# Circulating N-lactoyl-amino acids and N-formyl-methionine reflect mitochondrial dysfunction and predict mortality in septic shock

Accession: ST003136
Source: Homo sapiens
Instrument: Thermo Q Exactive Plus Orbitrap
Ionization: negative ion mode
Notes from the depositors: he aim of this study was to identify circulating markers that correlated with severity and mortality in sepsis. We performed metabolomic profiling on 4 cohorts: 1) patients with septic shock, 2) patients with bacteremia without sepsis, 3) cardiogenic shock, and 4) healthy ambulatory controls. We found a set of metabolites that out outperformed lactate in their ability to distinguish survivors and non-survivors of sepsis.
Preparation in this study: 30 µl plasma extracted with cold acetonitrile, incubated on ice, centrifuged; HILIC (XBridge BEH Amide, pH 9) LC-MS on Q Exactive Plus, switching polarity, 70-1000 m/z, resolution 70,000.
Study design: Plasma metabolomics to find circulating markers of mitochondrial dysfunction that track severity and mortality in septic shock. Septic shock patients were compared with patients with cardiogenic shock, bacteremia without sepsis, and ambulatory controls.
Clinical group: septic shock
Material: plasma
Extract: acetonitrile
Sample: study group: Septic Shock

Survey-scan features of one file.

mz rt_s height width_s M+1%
242.101 254 1.3e5 4 -
223.097 254 1.2e5 5 -
174.017 254 1.2e5 7 -
237.077 254 1.0e5 8 -
222.937 254 1.0e5 12 -
256.236 254 7.0e4 49 -
115.921 254 6.8e4 7 -
127.040 254 6.5e4 7 -
589.303 254 4.3e4 7 -
209.934 254 4.0e4 6 -
211.008 254 3.7e4 6 -
200.061 255 6.8e5 5 -
190.072 255 3.7e5 5 -
116.072 255 3.4e5 7 -
203.071 255 2.9e5 5 -
302.110 255 1.4e5 7 -
115.076 255 1.4e5 57 -
98.967 255 1.4e5 29 -
186.077 255 1.2e5 5 -
185.043 255 1.1e5 5 -
143.108 255 1.1e5 49 -
229.048 255 8.1e4 6 -
137.024 255 7.8e4 11 -
115.051 255 6.1e4 6 -
209.067 255 4.2e4 10 -
217.034 255 4.0e4 8 -
233.078 256 9.1e5 7 9
143.046 256 6.8e5 7 -
103.004 256 6.1e5 24 -
296.073 256 4.1e5 7 -
147.066 256 3.4e5 6 -
186.052 256 2.6e5 5 -
89.053 256 1.6e5 12 -
614.107 256 9.6e4 6 -
122.024 256 7.8e4 6 -
594.122 256 5.6e4 8 -
219.087 256 4.7e4 5 -
398.104 256 3.7e4 12 -
91.051 258 5.9e5 5 -
541.265 258 4.7e5 6 24
103.015 258 2.4e5 5 -
492.172 258 1.3e5 10 -
592.125 258 1.3e5 10 -
152.033 258 1.2e5 5 -
166.984 258 9.5e4 12 -
317.039 258 8.2e4 11 -
203.092 258 6.2e4 10 -
383.024 258 6.2e4 5 -
125.035 258 6.2e4 10 -
136.040 258 3.5e4 43 -
153.030 259 6.0e5 7 6
301.021 259 3.7e5 7 -
265.044 259 3.5e5 7 -
306.058 259 2.8e5 7 -
217.052 259 2.2e5 10 -
487.132 259 1.7e5 5 -
216.088 259 1.6e5 10 -
327.024 259 1.4e5 7 -
325.065 259 1.3e5 7 -
303.018 259 1.3e5 5 -
294.113 259 1.0e5 10 -
220.063 259 1.0e5 4 -
253.108 259 9.5e4 5 -
244.059 259 8.2e4 6 -
347.047 259 7.4e4 7 -
509.113 259 6.7e4 5 -
110.025 259 6.2e4 32 -
279.039 259 6.2e4 6 -
407.068 259 6.1e4 5 -
328.040 259 5.8e4 6 -
183.041 259 5.2e4 6 -
94.005 259 4.5e4 43 -
327.044 259 4.4e4 5 -
220.887 259 3.9e4 47 -
362.084 260 6.8e5 6 -
781.813 260 2.7e5 7 18
414.074 260 2.2e5 10 -
251.114 260 1.2e5 5 -
449.067 260 9.3e4 5 -
745.837 260 6.1e4 6 -
808.831 260 3.8e4 5 -
140.010 261 5.9e5 9 -
427.085 261 2.9e5 6 20
139.026 261 2.8e5 9 -
348.102 261 2.7e5 10 16
131.046 261 2.5e5 7 -
96.021 261 1.9e5 9 -
929.859 261 1.4e5 5 -
270.125 261 1.2e5 10 -
384.080 261 1.1e5 5 -
112.999 261 8.9e4 24 -
740.172 261 7.1e4 5 -
718.190 261 7.1e4 5 -
527.213 261 6.4e4 5 -
493.175 261 3.8e4 11 -
613.359 262 5.5e5 6 36
312.109 262 2.8e5 5 -
223.061 262 2.4e5 5 -
254.080 262 2.3e5 5 -
184.013 262 2.2e5 9 -
97.005 262 1.9e5 9 -
240.975 262 1.8e5 10 -
389.021 262 1.4e5 6 -
244.083 262 1.2e5 5 -
367.039 262 9.8e4 5 -
227.129 262 8.4e4 21 -
256.077 262 8.1e4 5 -
298.070 262 7.5e4 14 -
242.972 262 6.3e4 10 -
496.077 262 6.3e4 12 -
191.050 262 6.3e4 5 -
539.250 262 4.5e4 7 -
417.213 262 4.5e4 10 -
309.668 262 4.3e4 5 -
159.066 262 2.8e4 6 -
226.980 262 2.8e4 7 -
82.954 264 5.7e5 25 -
244.094 264 4.5e5 7 10
154.062 264 2.4e5 7 -
84.951 264 2.2e5 24 -
200.104 264 2.0e5 10 -
280.070 264 1.6e5 7 -
207.087 264 1.1e5 5 -
204.998 264 9.8e4 10 -
265.019 264 8.4e4 11 -
106.041 264 7.5e4 49 -
282.068 264 4.6e4 5 -
300.952 264 4.3e4 6 -
223.009 264 3.9e4 9 -
307.090 264 3.8e4 6 -
122.000 264 3.6e4 12 -
267.994 264 3.4e4 9 -
165.005 265 8.9e5 11 5
103.004 265 6.3e5 9 -
158.082 265 4.4e5 5 -
141.014 265 1.2e5 11 -
138.023 265 1.1e5 6 -
261.029 265 1.0e5 4 -
685.926 265 7.2e4 6 -
176.994 265 6.6e4 9 -
250.981 265 6.0e4 17 -
300.039 265 5.2e4 7 -
84.029 265 5.0e4 46 -
347.022 265 4.3e4 11 -
376.199 265 4.2e4 5 -
322.978 265 3.8e4 9 -
155.108 265 3.8e4 6 -
195.906 265 3.6e4 22 -
709.971 265 3.5e4 7 -
344.959 265 3.5e4 17 -
369.004 265 3.4e4 9 -
268.990 265 3.3e4 7 -
118.005 265 3.0e4 29 -
194.906 266 2.3e5 25 -
233.026 266 1.6e5 6 -
195.063 266 1.3e5 4 -
309.086 266 8.1e4 5 -
217.119 266 7.9e4 5 -
225.113 266 7.1e4 7 -
157.037 266 5.2e4 17 -
140.035 266 3.1e4 36 -
99.957 266 3.1e4 6 -
209.934 266 3.1e4 5 -
238.911 266 2.7e4 11 -
128.072 267 8.8e5 6 4
212.090 267 2.2e5 6 -
172.062 267 1.9e5 5 -
146.082 267 1.7e5 7 -
204.971 267 1.5e5 17 -
109.041 267 9.4e4 50 -
170.080 267 8.3e4 6 -
404.048 267 5.8e4 5 -
304.940 267 5.5e4 13 -
146.966 267 5.2e4 12 -
200.042 267 4.2e4 12 -
430.072 267 3.2e4 5 -
302.948 267 3.2e4 11 -
116.972 268 3.8e5 16 -
181.037 268 2.4e5 10 -
246.981 268 2.1e5 19 -
172.958 268 1.8e5 29 -
212.023 268 1.4e5 5 -
263.012 268 1.1e5 17 -
368.071 268 6.3e4 5 -
300.084 268 4.8e4 5 -
320.971 268 4.7e4 8 -
270.943 268 4.5e4 15 -
196.994 268 4.4e4 25 -
234.976 268 4.3e4 48 -
238.968 268 3.8e4 15 -
224.934 268 3.7e4 15 -
89.035 268 3.1e4 17 -
76.970 268 2.9e4 37 -
352.945 268 2.9e4 6 -
213.078 268 2.9e4 35 -
143.991 268 2.6e4 11 -
381.152 270 4.3e5 5 -
181.009 270 4.1e5 19 -
152.996 270 2.8e5 5 -
223.020 270 1.9e5 18 -
